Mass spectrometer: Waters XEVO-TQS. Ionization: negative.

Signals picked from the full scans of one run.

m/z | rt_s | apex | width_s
118.753 | 345 | 9.0e5 | 16
135.911 | 348 | 1.6e6 | 24
267.025 | 348 | 1.4e6 | 45
233.031 | 348 | 1.3e6 | 13
124.195 | 348 | 1.2e6 | 32
283.862 | 348 | 7.9e5 | 16
499.015 | 350 | 1.5e6 | 50
248.588 | 350 | 1.4e6 | 16
154.670 | 350 | 1.0e6 | 50
61.451 | 353 | 1.5e6 | 100
477.827 | 353 | 1.4e6 | 69
477.763 | 353 | 1.3e6 | 61
115.296 | 353 | 1.2e6 | 69
201.342 | 353 | 7.7e5 | 26
88.662 | 353 | 7.6e5 | 32
240.906 | 353 | 7.4e5 | 34
135.847 | 353 | 6.9e5 | 13
155.054 | 356 | 1.6e6 | 66
256.270 | 356 | 1.5e6 | 32
160.880 | 356 | 1.2e6 | 26
134.759 | 356 | 1.1e6 | 29
158.896 | 356 | 1.1e6 | 74
180.279 | 356 | 1.1e6 | 37
161.072 | 356 | 7.4e5 | 18
125.732 | 356 | 6.8e5 | 18
136.040 | 358 | 1.6e6 | 63
165.426 | 358 | 1.1e6 | 21
227.078 | 358 | 1.1e6 | 37
123.683 | 361 | 1.6e6 | 24
248.908 | 361 | 1.5e6 | 16
340.901 | 361 | 1.2e6 | 13
168.947 | 361 | 1.0e6 | 18
121.314 | 361 | 9.9e5 | 18
123.875 | 361 | 9.3e5 | 40
236.937 | 364 | 1.1e6 | 40
135.015 | 364 | 8.9e5 | 21
240.970 | 366 | 1.8e6 | 16
498.759 | 366 | 1.7e6 | 63
154.990 | 366 | 1.5e6 | 58
241.098 | 369 | 1.6e6 | 18
146.731 | 369 | 1.5e6 | 18
118.817 | 369 | 1.3e6 | 82
249.100 | 369 | 1.2e6 | 16
173.300 | 372 | 1.8e6 | 26
233.096 | 372 | 1.8e6 | 21
478.083 | 372 | 1.8e6 | 40
187.065 | 372 | 1.6e6 | 18
216.771 | 372 | 1.4e6 | 50
264.785 | 372 | 1.2e6 | 24
200.573 | 372 | 1.1e6 | 32
264.593 | 372 | 6.9e5 | 16
154.798 | 374 | 1.8e6 | 26
137.064 | 374 | 1.7e6 | 29
137.192 | 374 | 1.7e6 | 79
248.844 | 374 | 1.6e6 | 32
201.214 | 374 | 1.4e6 | 32
154.862 | 374 | 1.3e6 | 16
136.616 | 374 | 1.3e6 | 42
451.518 | 374 | 1.3e6 | 26
172.084 | 374 | 1.3e6 | 53
179.703 | 374 | 1.2e6 | 37
210.817 | 374 | 1.2e6 | 29
255.886 | 377 | 1.6e6 | 24
197.244 | 377 | 1.3e6 | 18
255.630 | 377 | 1.3e6 | 21
125.988 | 377 | 1.2e6 | 29
88.726 | 377 | 9.1e5 | 32
154.734 | 379 | 1.3e6 | 69
158.639 | 379 | 1.0e6 | 26
196.668 | 379 | 9.9e5 | 29
478.915 | 379 | 8.9e5 | 24
169.139 | 379 | 8.6e5 | 42
266.961 | 382 | 1.3e6 | 11
478.851 | 382 | 8.2e5 | 18
282.646 | 385 | 1.5e6 | 24
197.116 | 385 | 1.5e6 | 32
196.732 | 385 | 1.3e6 | 50
450.942 | 385 | 1.1e6 | 45
160.560 | 385 | 1.1e6 | 24
118.753 | 385 | 1.0e6 | 34
155.118 | 385 | 9.9e5 | 45
217.283 | 387 | 1.6e6 | 69
498.567 | 387 | 1.5e6 | 74
340.901 | 387 | 9.8e5 | 29
137.960 | 387 | 9.3e5 | 21
123.939 | 390 | 1.6e6 | 53
179.511 | 390 | 1.5e6 | 55
200.701 | 390 | 1.4e6 | 45
267.218 | 390 | 1.2e6 | 24
119.265 | 390 | 1.1e6 | 58
128.165 | 390 | 1.1e6 | 21
240.714 | 390 | 9.0e5 | 16
186.809 | 390 | 9.0e5 | 18
128.101 | 393 | 1.4e6 | 29
120.610 | 395 | 1.5e6 | 26
498.439 | 395 | 1.4e6 | 24
196.924 | 395 | 1.4e6 | 45
264.913 | 395 | 1.3e6 | 24
241.226 | 395 | 1.3e6 | 34
236.745 | 395 | 9.5e5 | 24
127.845 | 398 | 1.6e6 | 26
178.422 | 398 | 1.3e6 | 18
208.704 | 398 | 1.2e6 | 32
159.152 | 398 | 1.1e6 | 18
155.182 | 398 | 9.9e5 | 40
172.468 | 401 | 1.7e6 | 42
478.467 | 401 | 1.6e6 | 37
150.445 | 401 | 1.6e6 | 97
265.169 | 401 | 1.5e6 | 26
95.320 | 401 | 1.3e6 | 18
292.953 | 401 | 1.1e6 | 26
179.767 | 403 | 1.5e6 | 40
451.390 | 403 | 1.2e6 | 16
89.110 | 403 | 1.0e6 | 24
195.196 | 403 | 1.0e6 | 37
136.552 | 403 | 1.0e6 | 18
241.098 | 403 | 9.1e5 | 18
451.326 | 403 | 9.0e5 | 24
118.625 | 406 | 1.6e6 | 26
267.089 | 406 | 1.3e6 | 32
173.300 | 406 | 1.3e6 | 32
248.972 | 406 | 1.3e6 | 21
124.131 | 406 | 9.3e5 | 21
232.647 | 408 | 1.4e6 | 29
340.581 | 408 | 1.4e6 | 16
124.067 | 408 | 1.3e6 | 16
269.138 | 408 | 8.0e5 | 21
156.591 | 408 | 7.9e5 | 26
118.753 | 411 | 1.6e6 | 26
340.837 | 411 | 1.5e6 | 37
159.088 | 411 | 1.2e6 | 34
197.180 | 411 | 1.2e6 | 37
166.002 | 411 | 1.1e6 | 21
196.796 | 411 | 1.0e6 | 18
498.631 | 411 | 1.0e6 | 32
136.616 | 414 | 1.7e6 | 26
265.361 | 414 | 1.3e6 | 58
140.521 | 414 | 1.0e6 | 26
136.040 | 414 | 8.8e5 | 21
340.965 | 414 | 7.5e5 | 18
293.017 | 416 | 1.3e6 | 42
248.780 | 416 | 9.1e5 | 24
174.965 | 419 | 1.8e6 | 16
123.811 | 419 | 1.5e6 | 37
209.088 | 419 | 1.4e6 | 18
154.606 | 422 | 1.6e6 | 24
449.661 | 422 | 1.5e6 | 66
184.952 | 422 | 1.4e6 | 42
232.455 | 422 | 1.3e6 | 16
451.070 | 422 | 1.3e6 | 74
254.606 | 422 | 1.2e6 | 13
232.839 | 422 | 1.2e6 | 18
208.896 | 422 | 1.2e6 | 42
233.096 | 422 | 1.2e6 | 24
208.640 | 422 | 1.0e6 | 16
154.926 | 424 | 1.6e6 | 76
154.862 | 424 | 1.5e6 | 24
123.683 | 424 | 1.3e6 | 18
451.198 | 424 | 1.2e6 | 29
451.006 | 424 | 1.0e6 | 13
162.993 | 427 | 1.5e6 | 11
241.290 | 427 | 1.3e6 | 29
255.950 | 427 | 1.1e6 | 21
238.857 | 430 | 1.6e6 | 21
238.089 | 430 | 1.5e6 | 26
156.911 | 430 | 1.4e6 | 29
134.759 | 430 | 1.4e6 | 53
157.039 | 430 | 1.2e6 | 18
156.783 | 430 | 1.0e6 | 26
160.624 | 430 | 1.0e6 | 26
200.829 | 432 | 1.4e6 | 29
242.698 | 432 | 1.2e6 | 24
157.167 | 432 | 9.9e5 | 21
237.769 | 435 | 1.7e6 | 24
478.019 | 435 | 1.7e6 | 34
216.578 | 435 | 1.6e6 | 150
216.642 | 435 | 1.5e6 | 79
264.913 | 435 | 1.5e6 | 34
243.082 | 435 | 1.3e6 | 21
120.610 | 435 | 1.2e6 | 24
238.409 | 435 | 1.1e6 | 24
269.010 | 435 | 8.7e5 | 16
134.823 | 437 | 1.8e6 | 50
234.952 | 437 | 1.7e6 | 79
240.458 | 437 | 1.7e6 | 37
234.888 | 437 | 1.7e6 | 29
134.887 | 437 | 1.4e6 | 63
236.553 | 437 | 1.3e6 | 32
195.836 | 437 | 1.3e6 | 32
340.773 | 437 | 1.3e6 | 53
292.889 | 437 | 1.1e6 | 21
451.134 | 437 | 9.3e5 | 21
179.895 | 440 | 1.7e6 | 45
238.985 | 443 | 1.5e6 | 53
137.064 | 443 | 1.5e6 | 21
478.083 | 445 | 1.1e6 | 26
234.760 | 445 | 9.6e5 | 26
242.506 | 445 | 9.2e5 | 18
58.442 | 448 | 1.4e6 | 26
196.540 | 448 | 1.3e6 | 24
123.939 | 448 | 1.2e6 | 24
217.283 | 451 | 1.7e6 | 58
114.464 | 451 | 1.7e6 | 103
208.896 | 451 | 1.5e6 | 11
272.787 | 451 | 1.1e6 | 16
216.514 | 453 | 1.3e6 | 21
184.888 | 453 | 1.1e6 | 18
194.299 | 453 | 8.9e5 | 24
236.681 | 456 | 1.5e6 | 18
237.705 | 456 | 1.4e6 | 47
234.888 | 456 | 1.2e6 | 34
150.509 | 456 | 1.0e6 | 18
238.025 | 456 | 1.0e6 | 16
236.745 | 459 | 1.5e6 | 40
235.016 | 459 | 1.4e6 | 32
215.042 | 459 | 1.4e6 | 21
234.696 | 459 | 1.3e6 | 18
95.320 | 459 | 1.0e6 | 32
128.037 | 459 | 1.0e6 | 16
140.521 | 461 | 1.1e6 | 21
134.951 | 464 | 1.7e6 | 69
118.689 | 464 | 1.7e6 | 45
116.448 | 464 | 1.6e6 | 47
96.665 | 464 | 1.6e6 | 47
154.542 | 464 | 1.4e6 | 24
169.011 | 464 | 1.4e6 | 21
233.160 | 466 | 1.6e6 | 69
120.738 | 466 | 1.4e6 | 24
272.403 | 466 | 1.1e6 | 16
243.082 | 466 | 7.6e5 | 24
136.936 | 469 | 1.7e6 | 92
174.965 | 469 | 1.6e6 | 24
156.911 | 469 | 1.3e6 | 24
208.704 | 469 | 1.2e6 | 29
272.979 | 469 | 1.2e6 | 21
168.819 | 469 | 1.2e6 | 18
238.921 | 469 | 1.0e6 | 21
190.970 | 469 | 8.9e5 | 24
120.674 | 472 | 1.8e6 | 50
120.610 | 472 | 1.7e6 | 24
237.769 | 472 | 1.6e6 | 21
180.087 | 472 | 1.3e6 | 47
282.646 | 472 | 1.2e6 | 18
288.471 | 472 | 1.0e6 | 24
184.952 | 474 | 1.2e6 | 24
282.774 | 474 | 9.8e5 | 58
211.073 | 477 | 1.5e6 | 34
235.144 | 477 | 1.2e6 | 21
248.716 | 477 | 9.2e5 | 24
118.817 | 480 | 1.6e6 | 58
214.722 | 480 | 1.5e6 | 18
425.784 | 480 | 1.5e6 | 58
310.941 | 480 | 1.1e6 | 18
225.285 | 482 | 1.7e6 | 32
425.912 | 482 | 1.4e6 | 18
111.006 | 482 | 1.1e6 | 21
449.725 | 482 | 9.5e5 | 18
288.535 | 485 | 1.7e6 | 37
227.206 | 485 | 1.5e6 | 50
135.015 | 485 | 1.5e6 | 40
225.349 | 485 | 1.2e6 | 50
184.760 | 485 | 1.2e6 | 24
128.101 | 485 | 1.1e6 | 47
159.088 | 485 | 1.1e6 | 24
155.246 | 485 | 1.0e6 | 26
426.169 | 485 | 9.2e5 | 24
292.825 | 488 | 1.5e6 | 37
158.896 | 488 | 1.3e6 | 32
425.977 | 488 | 1.1e6 | 16
425.592 | 490 | 1.7e6 | 24
293.273 | 490 | 1.3e6 | 58
208.512 | 490 | 1.3e6 | 42
127.909 | 490 | 1.2e6 | 16
196.476 | 493 | 1.6e6 | 45
450.622 | 493 | 1.3e6 | 21
210.561 | 493 | 1.2e6 | 45
174.773 | 493 | 1.0e6 | 40
118.945 | 495 | 1.8e6 | 37
232.519 | 495 | 1.7e6 | 55
154.478 | 495 | 1.7e6 | 58
96.985 | 495 | 1.5e6 | 24
150.573 | 495 | 1.5e6 | 21
286.871 | 495 | 1.5e6 | 40
118.625 | 495 | 1.3e6 | 47
174.965 | 495 | 1.2e6 | 16
157.039 | 495 | 1.1e6 | 29
195.324 | 495 | 1.1e6 | 26
450.494 | 495 | 1.0e6 | 21
250.957 | 498 | 1.8e6 | 16
137.064 | 498 | 1.5e6 | 71
198.973 | 498 | 1.3e6 | 16
238.665 | 498 | 1.3e6 | 21
208.448 | 501 | 1.8e6 | 45
128.037 | 501 | 1.3e6 | 69
136.680 | 501 | 1.3e6 | 71
155.182 | 501 | 1.2e6 | 29
505.672 | 503 | 1.7e6 | 34
196.540 | 503 | 1.7e6 | 42
287.063 | 503 | 1.6e6 | 40
136.552 | 503 | 1.5e6 | 53
216.578 | 503 | 1.3e6 | 40
150.637 | 503 | 1.3e6 | 16
184.888 | 503 | 9.2e5 | 34
141.097 | 506 | 1.7e6 | 76
505.928 | 506 | 1.6e6 | 26
174.709 | 506 | 1.6e6 | 71
121.250 | 506 | 1.6e6 | 18
236.745 | 506 | 1.2e6 | 45
265.489 | 509 | 1.7e6 | 16
174.517 | 509 | 1.6e6 | 32
134.631 | 509 | 1.3e6 | 42
136.616 | 509 | 8.7e5 | 21
137.128 | 511 | 1.5e6 | 76
78.802 | 511 | 1.5e6 | 26
175.029 | 511 | 1.3e6 | 55
184.952 | 511 | 1.3e6 | 37
289.048 | 511 | 1.2e6 | 24
128.229 | 511 | 1.1e6 | 18
283.414 | 511 | 9.8e5 | 24
505.800 | 514 | 1.7e6 | 21
505.544 | 514 | 1.6e6 | 18
184.824 | 514 | 1.4e6 | 34
505.992 | 514 | 1.3e6 | 24
115.232 | 516 | 1.7e6 | 58
97.113 | 516 | 1.3e6 | 40
252.941 | 516 | 1.1e6 | 37
252.877 | 516 | 1.1e6 | 18
137.256 | 516 | 1.1e6 | 21
134.695 | 519 | 1.5e6 | 53
250.765 | 519 | 1.3e6 | 13
499.079 | 519 | 1.2e6 | 37
253.133 | 519 | 1.1e6 | 40
234.632 | 519 | 1.1e6 | 18
252.429 | 519 | 1.0e6 | 26
79.122 | 522 | 1.8e6 | 47
227.142 | 522 | 1.5e6 | 24
211.137 | 522 | 1.5e6 | 29
78.482 | 522 | 1.1e6 | 42
240.650 | 522 | 9.1e5 | 32
154.670 | 524 | 1.8e6 | 103
78.866 | 524 | 1.6e6 | 40
141.289 | 524 | 1.3e6 | 34
215.042 | 524 | 9.8e5 | 13
251.213 | 524 | 9.5e5 | 26
195.260 | 527 | 1.5e6 | 111
114.464 | 527 | 1.4e6 | 76
283.478 | 527 | 1.3e6 | 18
273.107 | 527 | 1.1e6 | 21
286.423 | 530 | 1.7e6 | 37
216.514 | 530 | 1.5e6 | 18
225.285 | 530 | 1.2e6 | 37
140.713 | 530 | 1.2e6 | 18
288.792 | 530 | 9.4e5 | 40
78.930 | 532 | 1.7e6 | 47
293.081 | 532 | 1.3e6 | 29
134.759 | 532 | 1.2e6 | 18
225.029 | 532 | 1.1e6 | 18
96.793 | 532 | 1.1e6 | 24
121.122 | 535 | 1.7e6 | 79
241.098 | 535 | 1.5e6 | 82
127.909 | 535 | 1.5e6 | 32
111.006 | 535 | 1.2e6 | 26
281.173 | 535 | 8.0e5 | 21
216.642 | 538 | 1.4e6 | 29
211.009 | 538 | 1.2e6 | 47
173.364 | 538 | 1.0e6 | 32
272.979 | 540 | 1.8e6 | 37
272.787 | 540 | 1.5e6 | 47
282.646 | 540 | 1.2e6 | 21
136.616 | 540 | 1.1e6 | 29
308.893 | 540 | 9.4e5 | 21
283.414 | 540 | 8.2e5 | 13
292.569 | 543 | 1.7e6 | 32
191.354 | 543 | 1.6e6 | 42
155.246 | 543 | 1.4e6 | 32
250.829 | 543 | 1.4e6 | 16
208.448 | 543 | 1.3e6 | 32
272.403 | 543 | 1.1e6 | 21
140.649 | 543 | 9.1e5 | 21
121.250 | 545 | 1.6e6 | 18
224.965 | 545 | 1.2e6 | 11
286.615 | 545 | 1.2e6 | 55
273.043 | 548 | 1.7e6 | 24
114.528 | 548 | 1.3e6 | 61
265.489 | 548 | 1.2e6 | 37
272.467 | 548 | 1.2e6 | 45
196.476 | 548 | 8.3e5 | 21
272.723 | 551 | 1.7e6 | 34
288.984 | 551 | 1.4e6 | 11
232.391 | 551 | 1.3e6 | 26
195.772 | 551 | 1.2e6 | 18
249.100 | 553 | 1.5e6 | 24
292.825 | 553 | 1.4e6 | 24
252.877 | 553 | 1.1e6 | 18
184.824 | 553 | 1.0e6 | 18
134.631 | 553 | 1.0e6 | 18
248.844 | 556 | 9.8e5 | 18
255.886 | 561 | 1.7e6 | 40
209.216 | 561 | 1.7e6 | 45
252.621 | 561 | 1.2e6 | 26
